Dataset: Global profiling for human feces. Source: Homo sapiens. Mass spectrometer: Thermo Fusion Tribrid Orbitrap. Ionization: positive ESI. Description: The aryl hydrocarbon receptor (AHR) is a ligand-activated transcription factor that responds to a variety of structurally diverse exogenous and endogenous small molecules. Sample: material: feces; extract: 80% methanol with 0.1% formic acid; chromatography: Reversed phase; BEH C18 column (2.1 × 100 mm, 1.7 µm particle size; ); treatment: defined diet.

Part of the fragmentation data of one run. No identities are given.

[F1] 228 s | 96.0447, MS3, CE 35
96.0445|100,78.0346|19,68.0500|13,83.2226|5,84.9020|4

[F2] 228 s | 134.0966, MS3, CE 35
134.0966|100,80.0499|41,106.0640|21,119.0721|20,118.0661|18,55.0548|18
124.2675|14,121.7065|13

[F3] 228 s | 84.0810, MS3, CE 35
84.0807|100,56.0500|64,52.5890|13

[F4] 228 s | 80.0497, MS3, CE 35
80.0500|100,53.0389|79,76.2867|74

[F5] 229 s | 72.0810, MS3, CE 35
72.0810|100,57.0574|26,70.0655|21,55.0546|19,56.0499|15

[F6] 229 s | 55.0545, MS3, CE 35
51.4714|100

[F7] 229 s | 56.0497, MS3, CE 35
56.0498|100,52.4695|63

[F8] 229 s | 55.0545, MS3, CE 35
50.0541|100,51.6693|94,51.0302|93

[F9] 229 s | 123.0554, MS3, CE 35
68.0496|100,123.0553|32,114.1813|13,71.4225|12

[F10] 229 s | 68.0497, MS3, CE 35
68.0494|100,54.3111|68

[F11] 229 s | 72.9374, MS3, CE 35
72.9374|100,55.9347|38

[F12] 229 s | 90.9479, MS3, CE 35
72.9377|100,65.0245|40,78.5344|37,50.2799|35

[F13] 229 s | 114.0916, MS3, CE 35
65.9227|100,54.0868|87,67.1133|83

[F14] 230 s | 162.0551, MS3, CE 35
162.0550|100,116.0497|42,144.0445|38,134.0601|21,89.0389|4,106.0655|3
91.0544|2,107.0491|2

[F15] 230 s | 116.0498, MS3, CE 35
89.0388|100,116.0496|72,63.0231|9,90.0340|3

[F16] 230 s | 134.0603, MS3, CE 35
134.0602|100,116.0497|19,107.0491|14,106.0655|10,79.0545|6,89.0388|5
60.3819|2,61.7167|1

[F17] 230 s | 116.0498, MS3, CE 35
89.0388|100,116.0496|80,63.0231|10,90.0340|4

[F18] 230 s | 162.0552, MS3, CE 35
162.0549|100,144.0446|30,116.0495|22,144.0693|2,134.0605|2,148.1799|2
89.0385|2,70.3684|1,70.9161|1,110.4919|1,71.1898|1,112.6769|1

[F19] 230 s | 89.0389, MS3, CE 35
89.0388|100,63.0232|73

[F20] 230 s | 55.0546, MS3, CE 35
50.7970|100,53.4095|90

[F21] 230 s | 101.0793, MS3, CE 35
56.1460|100,95.0208|97

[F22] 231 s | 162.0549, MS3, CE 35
162.0551|100,116.0496|31,144.0442|31,134.0606|8,148.1812|3,147.8472|2
67.9582|2

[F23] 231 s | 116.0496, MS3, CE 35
89.0388|100,116.0496|78,63.0234|9

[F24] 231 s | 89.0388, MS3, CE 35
89.0388|100,63.0232|49,73.7213|3

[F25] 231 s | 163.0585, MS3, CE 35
163.0584|100,145.0479|40,117.0531|34,135.0637|18,116.0495|11,144.0447|6
134.0601|6,107.0686|3,90.0419|2,89.0392|2,108.0533|2,107.0495|2
106.0656|1,80.0579|1

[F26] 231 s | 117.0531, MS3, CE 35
90.0422|100,117.0531|83,89.0388|34,63.0235|9,64.0268|8,61.6447|3
92.2965|3

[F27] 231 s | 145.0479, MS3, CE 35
117.0531|100,90.0422|93,89.0387|43,145.0478|24,116.0497|23,52.0613|4
98.6539|4,68.1416|4,96.2882|4

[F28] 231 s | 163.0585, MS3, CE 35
163.0583|100,145.0482|37,117.0533|23,148.1791|12,57.5060|7

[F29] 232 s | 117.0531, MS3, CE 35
90.0421|100,117.0531|95,89.0390|35,63.0232|8,64.0265|6

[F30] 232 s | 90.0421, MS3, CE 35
90.0422|100,64.0266|57,63.0233|42

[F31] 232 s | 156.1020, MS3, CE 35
73.9570|100,56.2719|97,56.2160|94,72.5597|86

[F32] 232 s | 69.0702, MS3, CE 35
65.0389|100,51.0232|89

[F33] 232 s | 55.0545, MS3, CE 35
51.0233|100,50.8310|34

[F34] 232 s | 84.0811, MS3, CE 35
84.0810|100,56.0497|35,82.0655|8,55.0547|7,67.0546|4,74.0033|2

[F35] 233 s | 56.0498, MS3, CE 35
50.1598|100,52.5423|83,53.8467|82,50.0017|76,54.0118|75,52.5307|73

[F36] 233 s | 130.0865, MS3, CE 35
69.3236|100

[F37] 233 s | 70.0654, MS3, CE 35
70.0653|100,51.4893|6

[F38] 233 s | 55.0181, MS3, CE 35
50.3713|100

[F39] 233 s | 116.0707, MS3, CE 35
108.2555|100,51.4196|97,85.6031|91

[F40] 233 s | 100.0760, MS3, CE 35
100.0758|100,56.0498|40,55.0546|14,82.0655|10,58.1879|9,53.0648|7
67.9654|7,51.3801|7
